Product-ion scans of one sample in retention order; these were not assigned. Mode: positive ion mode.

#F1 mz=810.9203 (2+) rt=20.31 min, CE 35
mz <- c(665.761, 666.480, 680.043, 680.892, 722.657, 736.565, 737.393, 788.016, 793.093, 1065.459, 1164.597, 1165.532, 1221.454, 1222.482)
intensity <- c(97, 81, 515, 53, 117, 999, 122, 190, 89, 88, 179, 100, 84, 50)

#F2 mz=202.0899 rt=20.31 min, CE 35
mz <- c(79.103, 98.113, 113.116, 131.966, 156.095, 159.074, 184.931)
intensity <- c(38, 230, 480, 496, 136, 91, 999)

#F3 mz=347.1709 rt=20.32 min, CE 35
mz <- c(185.203, 201.069, 257.168, 258.292, 263.037, 273.023, 301.279, 308.141, 312.252, 315.199, 317.275, 325.163, 329.115, 338.180)
intensity <- c(152, 171, 368, 118, 117, 181, 177, 413, 185, 197, 132, 189, 999, 850)

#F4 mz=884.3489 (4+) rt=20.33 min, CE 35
mz <- c(834.990, 851.764, 856.031, 864.393, 866.541, 867.285, 868.780, 871.376, 1061.369, 1067.452, 1074.315, 1080.489, 1086.260, 1087.130)
intensity <- c(252, 417, 280, 546, 284, 195, 717, 999, 212, 394, 254, 800, 832, 190)

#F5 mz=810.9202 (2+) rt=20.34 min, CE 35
mz <- c(666.005, 680.046, 680.911, 722.586, 736.605, 737.510, 788.145, 793.095, 1065.440, 1066.456, 1164.491, 1165.533, 1221.456, 1222.472)
intensity <- c(162, 491, 53, 134, 999, 66, 192, 76, 85, 54, 176, 95, 60, 47)

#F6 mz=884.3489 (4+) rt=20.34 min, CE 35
mz <- c(835.006, 851.180, 855.864, 859.855, 864.499, 866.752, 868.688, 871.237, 1061.387, 1067.244, 1074.301, 1080.263, 1080.945, 1086.122)
intensity <- c(253, 393, 278, 251, 355, 786, 999, 943, 420, 643, 328, 468, 287, 545)

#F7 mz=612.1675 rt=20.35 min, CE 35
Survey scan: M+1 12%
mz <- c(303.026, 304.121, 397.296, 398.233, 399.209, 400.271, 448.123, 449.395, 450.249, 451.307, 464.858, 466.060, 580.248, 594.367)
intensity <- c(740, 999, 95, 147, 215, 176, 42, 169, 252, 261, 61, 271, 140, 81)

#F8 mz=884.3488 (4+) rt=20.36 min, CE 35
mz <- c(843.055, 848.148, 851.406, 855.685, 864.422, 866.812, 868.854, 871.270, 1061.399, 1067.575, 1074.814, 1080.479, 1086.325, 1130.052)
intensity <- c(169, 199, 260, 320, 256, 588, 510, 785, 174, 421, 345, 637, 999, 189)

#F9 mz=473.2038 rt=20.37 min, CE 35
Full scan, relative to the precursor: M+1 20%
mz <- c(149.133, 161.211, 171.183, 189.211, 207.165, 225.031, 231.016, 249.001, 419.067, 429.362, 436.472, 437.210, 454.424, 455.042)
intensity <- c(141, 47, 29, 117, 999, 84, 77, 123, 42, 70, 90, 153, 429, 536)

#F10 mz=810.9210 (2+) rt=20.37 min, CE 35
mz <- c(665.743, 666.483, 679.763, 680.445, 722.576, 736.525, 737.396, 787.821, 788.603, 793.246, 1065.514, 1164.513, 1165.467, 1221.527)
intensity <- c(74, 76, 268, 300, 100, 999, 101, 94, 93, 110, 83, 201, 84, 78)

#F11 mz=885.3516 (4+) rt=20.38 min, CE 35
mz <- c(834.836, 839.631, 851.597, 864.772, 867.005, 868.833, 869.460, 871.647, 1061.681, 1067.698, 1080.195, 1080.901, 1086.538, 1087.575)
intensity <- c(228, 247, 239, 380, 345, 427, 582, 999, 343, 449, 238, 302, 643, 269)

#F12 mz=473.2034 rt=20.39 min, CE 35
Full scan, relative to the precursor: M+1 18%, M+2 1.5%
mz <- c(149.168, 161.104, 207.076, 225.174, 231.069, 249.002, 293.192, 311.213, 392.191, 429.145, 436.482, 437.088, 453.710, 454.850)
intensity <- c(96, 39, 999, 36, 120, 167, 24, 72, 52, 50, 93, 144, 42, 847)

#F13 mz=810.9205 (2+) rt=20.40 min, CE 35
mz <- c(666.090, 680.058, 680.916, 722.615, 727.716, 736.399, 737.010, 788.034, 793.243, 1065.477, 1164.474, 1165.493, 1221.576, 1222.546)
intensity <- c(196, 812, 100, 177, 68, 999, 692, 277, 152, 148, 258, 133, 83, 67)

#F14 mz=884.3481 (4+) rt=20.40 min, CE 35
mz <- c(830.643, 847.530, 864.520, 866.821, 867.519, 868.770, 871.489, 1061.672, 1067.582, 1074.602, 1080.368, 1081.180, 1086.000, 1086.694)
intensity <- c(223, 230, 601, 509, 235, 839, 953, 368, 615, 437, 598, 434, 352, 999)

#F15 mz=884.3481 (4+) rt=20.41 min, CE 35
mz <- c(834.923, 847.134, 851.265, 855.950, 866.575, 868.546, 871.312, 1061.313, 1067.562, 1074.449, 1080.401, 1086.223, 1106.458, 1124.391)
intensity <- c(380, 221, 254, 363, 536, 958, 671, 319, 422, 280, 584, 999, 345, 379)

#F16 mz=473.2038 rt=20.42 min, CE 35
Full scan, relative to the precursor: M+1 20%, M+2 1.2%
mz <- c(149.174, 161.168, 189.235, 207.064, 224.782, 231.025, 248.865, 311.138, 392.392, 419.171, 437.106, 453.157, 454.218, 455.000)
intensity <- c(66, 40, 124, 999, 49, 75, 158, 52, 28, 28, 140, 37, 207, 651)

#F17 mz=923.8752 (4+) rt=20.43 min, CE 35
mz <- c(875.903, 880.165, 889.065, 891.686, 893.709, 896.270, 898.171, 900.547, 904.890, 1067.664, 1086.432, 1167.773, 1173.031, 1173.688)
intensity <- c(178, 203, 159, 165, 203, 420, 244, 706, 999, 157, 154, 154, 783, 374)

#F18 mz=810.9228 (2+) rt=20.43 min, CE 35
mz <- c(666.106, 679.795, 680.488, 722.494, 736.279, 736.949, 788.063, 788.945, 793.669, 1065.438, 1066.349, 1164.450, 1165.505, 1221.510)
intensity <- c(308, 534, 417, 227, 999, 808, 332, 96, 125, 98, 95, 313, 163, 109)

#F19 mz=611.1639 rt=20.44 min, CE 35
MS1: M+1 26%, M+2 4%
mz <- c(195.127, 196.112, 366.294, 369.194, 397.277, 398.240, 399.285, 437.237, 448.228, 449.238, 450.200, 578.245, 579.243, 592.386)
intensity <- c(139, 71, 118, 103, 444, 999, 148, 113, 459, 942, 169, 366, 76, 203)

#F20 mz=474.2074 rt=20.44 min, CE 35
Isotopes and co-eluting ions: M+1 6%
mz <- c(179.041, 207.223, 208.218, 308.151, 312.383, 327.237, 345.018, 392.720, 414.358, 437.704, 438.379, 451.984, 456.211, 465.037)
intensity <- c(372, 359, 744, 473, 275, 316, 346, 374, 921, 418, 227, 211, 999, 242)

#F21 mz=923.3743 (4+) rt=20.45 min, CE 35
mz <- c(875.609, 880.278, 889.187, 891.625, 893.705, 895.514, 896.260, 898.347, 900.485, 904.940, 1067.404, 1167.517, 1172.652, 1173.419)
intensity <- c(252, 280, 148, 176, 271, 180, 410, 185, 794, 829, 146, 338, 156, 999)

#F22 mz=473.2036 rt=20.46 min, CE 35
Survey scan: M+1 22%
mz <- c(149.119, 161.111, 189.245, 207.141, 225.072, 231.050, 248.985, 273.155, 311.307, 382.751, 419.168, 436.914, 454.219, 454.951)
intensity <- c(107, 55, 144, 999, 103, 48, 158, 42, 85, 43, 57, 245, 305, 613)

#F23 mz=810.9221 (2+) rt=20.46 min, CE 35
mz <- c(665.781, 666.635, 680.027, 722.301, 723.087, 736.570, 737.396, 787.837, 788.561, 793.125, 1065.401, 1164.509, 1165.503, 1221.506)
intensity <- c(71, 77, 523, 71, 80, 999, 75, 120, 71, 78, 80, 197, 98, 86)

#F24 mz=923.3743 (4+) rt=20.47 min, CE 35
mz <- c(875.523, 879.989, 891.571, 893.365, 895.993, 897.941, 900.411, 904.876, 1067.394, 1086.201, 1161.192, 1167.073, 1172.989, 1206.162)
intensity <- c(197, 162, 133, 166, 413, 127, 692, 846, 138, 143, 154, 415, 999, 144)

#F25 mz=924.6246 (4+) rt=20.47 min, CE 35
mz <- c(871.779, 876.104, 880.438, 893.962, 896.468, 898.395, 900.847, 905.260, 906.021, 1086.746, 1167.848, 1173.504, 1174.243, 1206.548)
intensity <- c(177, 216, 298, 337, 580, 269, 883, 781, 281, 170, 305, 999, 427, 172)

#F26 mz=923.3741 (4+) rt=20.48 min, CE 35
mz <- c(873.291, 875.820, 879.945, 891.626, 896.210, 897.995, 900.538, 904.444, 905.100, 1166.985, 1167.770, 1172.645, 1173.375, 1206.078)
intensity <- c(271, 310, 192, 231, 397, 479, 821, 277, 737, 265, 230, 370, 999, 214)

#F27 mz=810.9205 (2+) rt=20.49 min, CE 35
mz <- c(666.061, 679.826, 680.451, 722.440, 723.044, 727.668, 736.273, 736.992, 788.081, 793.113, 1065.373, 1164.514, 1165.516, 1221.562)
intensity <- c(250, 511, 364, 226, 97, 87, 999, 898, 271, 121, 138, 283, 123, 117)

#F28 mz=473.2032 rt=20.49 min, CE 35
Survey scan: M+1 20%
mz <- c(207.131, 225.167, 231.009, 245.107, 249.096, 311.188, 344.263, 412.436, 419.436, 428.801, 436.487, 437.211, 454.220, 455.016)
intensity <- c(999, 104, 88, 122, 135, 258, 214, 69, 69, 107, 69, 182, 233, 872)

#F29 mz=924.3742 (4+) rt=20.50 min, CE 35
mz <- c(873.375, 875.657, 880.392, 893.548, 896.041, 896.754, 897.938, 898.555, 900.752, 905.003, 905.729, 1067.823, 1167.768, 1173.563)
intensity <- c(161, 165, 291, 148, 333, 320, 230, 158, 747, 638, 235, 155, 317, 999)

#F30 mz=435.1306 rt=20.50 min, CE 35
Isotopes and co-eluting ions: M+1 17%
mz <- c(273.061, 285.003, 297.119, 315.175, 339.152, 369.001, 381.067, 399.091, 417.030)
intensity <- c(999, 24, 81, 113, 126, 160, 103, 157, 717)

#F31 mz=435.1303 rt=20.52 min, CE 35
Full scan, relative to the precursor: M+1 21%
mz <- c(195.035, 255.247, 271.215, 273.045, 279.205, 285.101, 297.046, 315.150, 339.197, 369.153, 381.116, 386.061, 399.116, 417.219)
intensity <- c(57, 134, 26, 999, 26, 41, 226, 232, 315, 472, 159, 20, 244, 945)

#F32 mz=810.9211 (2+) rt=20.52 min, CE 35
mz <- c(666.044, 679.796, 680.452, 722.347, 723.037, 736.271, 736.990, 787.835, 788.536, 793.337, 1065.430, 1164.498, 1165.484, 1221.486)
intensity <- c(242, 591, 492, 139, 122, 999, 983, 260, 204, 186, 161, 331, 182, 138)

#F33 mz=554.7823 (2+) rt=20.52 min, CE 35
mz <- c(391.784, 427.812, 458.338, 473.235, 473.886, 511.118, 534.215, 536.262, 537.480, 538.414, 548.257, 690.720, 691.707, 692.965)
intensity <- c(503, 449, 482, 553, 609, 755, 882, 922, 834, 477, 999, 896, 681, 459)

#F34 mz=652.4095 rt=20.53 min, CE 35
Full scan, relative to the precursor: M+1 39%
mz <- c(545.332, 574.347, 592.413, 634.355, 635.278)
intensity <- c(63, 114, 999, 89, 31)

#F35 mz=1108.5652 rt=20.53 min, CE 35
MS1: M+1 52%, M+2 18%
mz <- c(1001.444, 1030.404, 1048.456, 1090.373)
intensity <- c(29, 104, 999, 91)

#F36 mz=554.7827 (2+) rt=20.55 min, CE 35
mz <- c(365.192, 412.835, 429.314, 452.181, 468.960, 473.518, 536.061, 538.359, 542.725, 548.178, 610.962, 632.799, 677.100, 691.519)
intensity <- c(364, 360, 652, 449, 414, 440, 817, 508, 617, 999, 427, 461, 441, 651)

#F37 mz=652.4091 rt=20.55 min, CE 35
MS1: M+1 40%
mz <- c(545.380, 574.416, 592.390, 634.395, 635.343)
intensity <- c(57, 102, 999, 76, 28)

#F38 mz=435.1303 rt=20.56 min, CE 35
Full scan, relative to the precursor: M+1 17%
mz <- c(255.234, 273.187, 297.209, 321.169, 339.174, 353.745, 369.126, 381.272, 389.711, 390.360, 399.110, 416.334, 417.205, 424.297)
intensity <- c(999, 764, 93, 79, 124, 124, 494, 320, 96, 128, 115, 895, 989, 80)

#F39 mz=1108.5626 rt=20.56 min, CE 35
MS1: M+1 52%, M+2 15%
mz <- c(1001.401, 1030.367, 1048.451, 1090.394)
intensity <- c(36, 89, 999, 99)

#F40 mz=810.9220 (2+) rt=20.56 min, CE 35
mz <- c(666.031, 679.875, 680.486, 722.588, 736.335, 737.034, 788.072, 792.693, 793.545, 1065.427, 1164.485, 1165.519, 1221.487, 1222.578)
intensity <- c(225, 463, 297, 201, 999, 866, 254, 70, 124, 98, 288, 147, 107, 81)

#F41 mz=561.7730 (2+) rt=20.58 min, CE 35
mz <- c(286.075, 385.453, 399.445, 432.213, 474.567, 496.998, 516.679, 531.147, 533.295, 538.415, 543.134, 544.153, 553.393, 554.153)
intensity <- c(285, 217, 582, 999, 991, 256, 225, 346, 799, 357, 565, 270, 301, 229)

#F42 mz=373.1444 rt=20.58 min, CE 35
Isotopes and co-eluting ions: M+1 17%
mz <- c(228.090, 252.113, 284.065, 355.092)
intensity <- c(51, 455, 999, 140)

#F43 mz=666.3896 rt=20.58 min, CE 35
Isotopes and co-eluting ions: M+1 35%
mz <- c(577.191, 606.314, 648.347)
intensity <- c(33, 999, 86)

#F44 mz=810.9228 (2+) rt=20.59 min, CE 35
mz <- c(666.094, 679.798, 680.549, 722.479, 736.557, 737.397, 787.809, 788.447, 793.544, 1065.392, 1164.470, 1165.565, 1221.428, 1222.470)
intensity <- c(165, 302, 246, 129, 999, 115, 112, 95, 86, 59, 145, 117, 61, 63)

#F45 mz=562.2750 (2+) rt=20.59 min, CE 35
mz <- c(399.483, 400.295, 431.964, 432.943, 474.566, 475.306, 481.174, 483.604, 531.779, 533.464, 543.095, 544.141, 548.624, 856.433)
intensity <- c(293, 531, 251, 365, 905, 686, 328, 319, 387, 893, 263, 552, 999, 241)

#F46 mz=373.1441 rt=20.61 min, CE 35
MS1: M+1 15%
mz <- c(228.088, 252.147, 284.035, 355.057)
intensity <- c(46, 459, 999, 138)

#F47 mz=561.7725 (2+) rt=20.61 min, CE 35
mz <- c(286.154, 399.359, 400.240, 431.265, 432.137, 465.071, 474.096, 474.932, 480.501, 503.837, 512.027, 533.454, 543.084, 548.731)
intensity <- c(427, 239, 138, 250, 999, 141, 271, 656, 340, 127, 177, 285, 296, 352)

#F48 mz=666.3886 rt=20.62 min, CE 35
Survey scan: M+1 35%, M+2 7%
mz <- c(577.190, 606.309, 648.414)
intensity <- c(36, 999, 87)

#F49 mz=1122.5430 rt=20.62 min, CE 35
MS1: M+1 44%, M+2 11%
mz <- c(426.358, 444.325, 504.315, 606.396, 666.357, 900.449, 930.408, 972.345, 990.279, 1044.319, 1062.384, 1104.422)
intensity <- c(59, 309, 55, 105, 32, 29, 109, 50, 60, 21, 999, 214)

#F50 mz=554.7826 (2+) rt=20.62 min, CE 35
mz <- c(287.393, 393.033, 394.698, 469.281, 473.183, 494.175, 536.113, 538.517, 540.152, 543.350, 546.253, 567.369, 691.721, 702.264)
intensity <- c(245, 287, 410, 390, 304, 296, 297, 318, 307, 251, 386, 246, 999, 354)

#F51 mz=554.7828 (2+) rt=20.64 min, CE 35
mz <- c(379.456, 408.036, 454.976, 472.621, 473.615, 494.901, 536.202, 537.344, 538.408, 540.195, 540.812, 548.188, 677.202, 691.915)
intensity <- c(323, 459, 336, 367, 661, 378, 484, 321, 999, 742, 315, 330, 385, 401)

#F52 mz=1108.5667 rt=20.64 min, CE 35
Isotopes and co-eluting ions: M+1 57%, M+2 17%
mz <- c(430.339, 1001.373, 1030.443, 1048.486, 1090.495)
intensity <- c(22, 23, 90, 999, 92)

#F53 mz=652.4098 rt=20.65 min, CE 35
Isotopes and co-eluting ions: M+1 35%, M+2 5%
mz <- c(545.251, 574.403, 592.337, 634.332)
intensity <- c(53, 111, 999, 74)

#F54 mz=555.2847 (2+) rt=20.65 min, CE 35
mz <- c(268.218, 380.543, 394.389, 426.521, 436.381, 450.724, 510.511, 535.130, 537.184, 538.190, 540.363, 543.157, 546.377, 633.760)
intensity <- c(223, 189, 999, 185, 214, 320, 288, 185, 199, 495, 819, 205, 532, 358)

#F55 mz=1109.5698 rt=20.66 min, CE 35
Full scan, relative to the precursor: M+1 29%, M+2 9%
mz <- c(1002.433, 1031.464, 1048.691, 1049.499, 1091.566)
intensity <- c(34, 109, 208, 999, 88)

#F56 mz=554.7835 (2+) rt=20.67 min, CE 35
mz <- c(363.673, 379.708, 407.538, 432.128, 451.229, 457.195, 513.063, 534.381, 536.396, 538.135, 575.954, 632.163, 633.168, 747.976)
intensity <- c(457, 441, 482, 527, 402, 407, 656, 999, 478, 789, 396, 500, 753, 717)

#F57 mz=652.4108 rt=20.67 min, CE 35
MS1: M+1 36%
mz <- c(545.369, 574.413, 592.375, 634.374)
intensity <- c(70, 103, 999, 76)

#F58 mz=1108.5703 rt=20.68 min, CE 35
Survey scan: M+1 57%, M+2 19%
mz <- c(412.332, 1001.314, 1030.531, 1048.452, 1090.408)
intensity <- c(21, 28, 84, 999, 86)

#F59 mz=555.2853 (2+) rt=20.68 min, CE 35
mz <- c(293.956, 394.312, 399.229, 407.391, 452.005, 457.997, 474.221, 502.246, 513.884, 520.780, 537.220, 538.361, 540.438, 591.934)
intensity <- c(105, 999, 120, 102, 142, 125, 223, 84, 176, 153, 268, 653, 376, 135)

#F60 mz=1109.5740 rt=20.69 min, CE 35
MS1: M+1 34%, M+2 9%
mz <- c(1002.366, 1031.503, 1048.610, 1049.448, 1091.543)
intensity <- c(27, 83, 108, 999, 88)

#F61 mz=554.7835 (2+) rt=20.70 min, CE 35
mz <- c(393.186, 426.444, 494.258, 508.035, 513.088, 519.749, 528.773, 536.324, 538.166, 542.868, 548.700, 632.848, 677.704, 692.630)
intensity <- c(385, 741, 429, 381, 750, 389, 460, 518, 999, 945, 585, 440, 622, 466)

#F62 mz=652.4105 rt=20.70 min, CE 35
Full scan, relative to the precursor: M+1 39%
mz <- c(545.321, 574.368, 592.388, 634.333)
intensity <- c(58, 102, 999, 78)

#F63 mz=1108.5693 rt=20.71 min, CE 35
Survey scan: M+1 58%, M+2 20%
mz <- c(1001.354, 1030.409, 1048.435, 1090.540)
intensity <- c(30, 105, 999, 88)

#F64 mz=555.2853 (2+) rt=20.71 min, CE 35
mz <- c(393.135, 394.433, 407.284, 473.871, 505.957, 511.542, 513.866, 537.291, 538.441, 540.039, 583.469, 633.456, 634.578, 677.843)
intensity <- c(209, 559, 288, 207, 263, 225, 215, 999, 240, 230, 217, 390, 216, 340)

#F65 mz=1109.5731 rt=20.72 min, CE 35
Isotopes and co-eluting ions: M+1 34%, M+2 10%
mz <- c(1002.358, 1031.401, 1048.624, 1049.467, 1091.429)
intensity <- c(26, 109, 147, 999, 96)

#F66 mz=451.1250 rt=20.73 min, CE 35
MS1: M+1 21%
mz <- c(289.064, 433.026)
intensity <- c(999, 22)

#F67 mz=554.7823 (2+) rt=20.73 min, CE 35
mz <- c(393.171, 394.693, 473.410, 505.164, 513.049, 533.989, 536.071, 536.676, 537.309, 538.349, 542.770, 545.116, 632.625, 691.379)
intensity <- c(560, 273, 644, 340, 533, 349, 674, 331, 374, 298, 999, 296, 308, 529)

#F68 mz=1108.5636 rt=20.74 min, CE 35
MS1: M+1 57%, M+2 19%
mz <- c(1001.250, 1030.441, 1048.457, 1090.444)
intensity <- c(24, 84, 999, 79)

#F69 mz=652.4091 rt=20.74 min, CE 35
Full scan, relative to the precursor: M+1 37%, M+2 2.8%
mz <- c(545.388, 574.337, 592.413, 634.302)
intensity <- c(61, 106, 999, 86)

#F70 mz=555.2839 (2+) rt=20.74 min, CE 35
mz <- c(376.344, 393.190, 394.332, 407.221, 450.797, 471.685, 490.214, 514.041, 527.904, 536.646, 537.267, 538.117, 540.058, 542.932)
intensity <- c(476, 751, 999, 328, 299, 446, 544, 841, 322, 556, 974, 989, 389, 356)

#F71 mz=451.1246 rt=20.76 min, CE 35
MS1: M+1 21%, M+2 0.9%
mz <- c(289.100)
intensity <- c(999)

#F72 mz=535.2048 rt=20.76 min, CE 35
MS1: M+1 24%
mz <- c(367.147, 397.106, 415.020, 421.105, 450.983, 463.166, 481.097, 499.087, 517.009)
intensity <- c(25, 149, 47, 81, 53, 102, 131, 999, 727)

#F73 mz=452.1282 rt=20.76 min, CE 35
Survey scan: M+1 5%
mz <- c(289.081, 290.127, 434.043)
intensity <- c(407, 999, 51)

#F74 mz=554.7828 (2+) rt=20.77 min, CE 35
mz <- c(392.076, 462.786, 464.270, 472.966, 485.343, 510.316, 513.089, 519.461, 536.134, 537.228, 538.346, 548.480, 577.909, 733.818)
intensity <- c(307, 468, 288, 459, 284, 306, 424, 369, 999, 475, 483, 464, 290, 448)

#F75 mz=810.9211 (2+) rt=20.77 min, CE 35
mz <- c(666.054, 680.061, 680.857, 722.633, 736.545, 737.382, 787.871, 788.628, 793.131, 1065.422, 1164.508, 1165.490, 1221.476, 1222.559)
intensity <- c(136, 500, 49, 154, 999, 97, 123, 98, 80, 54, 185, 93, 65, 54)

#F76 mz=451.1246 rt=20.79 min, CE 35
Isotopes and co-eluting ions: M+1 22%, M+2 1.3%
mz <- c(289.097, 432.994)
intensity <- c(999, 21)

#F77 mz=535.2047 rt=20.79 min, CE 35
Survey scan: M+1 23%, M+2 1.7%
mz <- c(367.117, 397.103, 415.060, 421.087, 451.044, 463.163, 481.100, 499.030, 517.024)
intensity <- c(22, 160, 51, 71, 59, 100, 117, 999, 750)

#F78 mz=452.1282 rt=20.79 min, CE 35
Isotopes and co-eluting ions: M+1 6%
mz <- c(289.116, 290.147, 434.209)
intensity <- c(409, 999, 54)

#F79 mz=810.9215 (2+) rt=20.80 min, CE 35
mz <- c(665.822, 666.500, 680.025, 680.922, 722.573, 736.552, 737.393, 788.070, 793.159, 1065.433, 1164.474, 1165.512, 1221.458, 1222.442)
intensity <- c(89, 78, 542, 61, 167, 999, 125, 192, 103, 67, 166, 111, 83, 52)

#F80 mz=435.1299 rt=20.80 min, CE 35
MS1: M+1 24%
mz <- c(249.169, 255.293, 273.229, 297.225, 315.193, 322.245, 339.293, 363.043, 369.029, 381.035, 389.195, 399.473, 417.056, 419.064)
intensity <- c(70, 206, 651, 223, 271, 183, 101, 77, 73, 109, 137, 122, 999, 61)

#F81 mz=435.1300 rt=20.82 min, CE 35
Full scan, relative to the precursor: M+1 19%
mz <- c(273.101, 285.128, 297.087, 315.074, 339.081, 353.395, 369.167, 381.189, 391.034, 399.048, 417.176, 425.723, 426.966)
intensity <- c(695, 21, 66, 252, 138, 74, 186, 120, 29, 104, 999, 74, 25)

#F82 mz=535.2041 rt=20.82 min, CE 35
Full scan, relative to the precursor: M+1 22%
mz <- c(367.182, 397.097, 415.045, 421.149, 451.040, 463.120, 481.014, 489.215, 499.140, 516.986)
intensity <- c(20, 146, 43, 84, 54, 103, 133, 25, 999, 776)

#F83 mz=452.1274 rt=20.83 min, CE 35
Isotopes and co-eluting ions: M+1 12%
mz <- c(184.193, 204.224, 289.106, 290.173, 332.085, 358.231, 393.883, 413.113, 416.163, 434.142, 442.738)
intensity <- c(35, 20, 494, 999, 43, 30, 33, 26, 44, 161, 53)

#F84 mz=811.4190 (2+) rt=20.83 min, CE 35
mz <- c(665.930, 666.566, 680.341, 723.009, 736.891, 788.266, 788.945, 793.605, 802.083, 1066.446, 1164.522, 1165.497, 1166.472, 1222.499)
intensity <- c(41, 84, 476, 117, 999, 101, 84, 64, 35, 62, 80, 124, 42, 72)

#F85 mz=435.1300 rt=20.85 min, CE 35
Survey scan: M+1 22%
mz <- c(273.142, 297.169, 315.180, 339.227, 369.006, 381.084, 399.161, 417.023)
intensity <- c(704, 46, 193, 105, 93, 171, 194, 999)

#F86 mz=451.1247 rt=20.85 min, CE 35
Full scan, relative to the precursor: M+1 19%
mz <- c(289.110, 433.045)
intensity <- c(999, 33)

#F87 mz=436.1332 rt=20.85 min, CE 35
mz <- c(195.043, 273.105, 274.081, 290.257, 307.208, 316.164, 321.952, 342.362, 361.107, 369.998, 382.202, 385.181, 399.809, 418.067)
intensity <- c(133, 378, 503, 143, 439, 147, 108, 79, 85, 86, 121, 121, 186, 999)

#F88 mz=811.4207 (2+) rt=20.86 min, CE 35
mz <- c(666.252, 680.214, 680.968, 723.063, 736.767, 737.477, 788.516, 793.247, 793.991, 1066.440, 1164.476, 1165.560, 1166.638, 1222.522)
intensity <- c(153, 500, 174, 144, 999, 352, 237, 48, 97, 62, 62, 175, 48, 78)

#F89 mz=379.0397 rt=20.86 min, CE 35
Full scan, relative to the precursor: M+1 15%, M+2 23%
mz <- c(309.972, 310.996)
intensity <- c(322, 999)

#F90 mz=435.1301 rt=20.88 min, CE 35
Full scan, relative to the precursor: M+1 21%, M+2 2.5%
mz <- c(273.072, 297.205, 315.099, 339.181, 369.002, 381.119, 399.163, 417.098)
intensity <- c(799, 43, 207, 111, 100, 210, 204, 999)

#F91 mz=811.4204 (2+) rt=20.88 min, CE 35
mz <- c(666.415, 680.302, 681.108, 722.792, 736.778, 737.482, 788.562, 793.623, 1065.415, 1066.452, 1164.442, 1165.520, 1166.515, 1222.530)
intensity <- c(159, 628, 155, 104, 999, 412, 262, 124, 45, 75, 82, 170, 46, 87)

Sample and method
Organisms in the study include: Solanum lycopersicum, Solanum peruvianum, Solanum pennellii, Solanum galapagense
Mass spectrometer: LTQ-FT (Thermo Fisher Scientific)
Sample: organism: Solanum lycopersicum; tissue: fruit; cultivar: Micro-Tom
Title: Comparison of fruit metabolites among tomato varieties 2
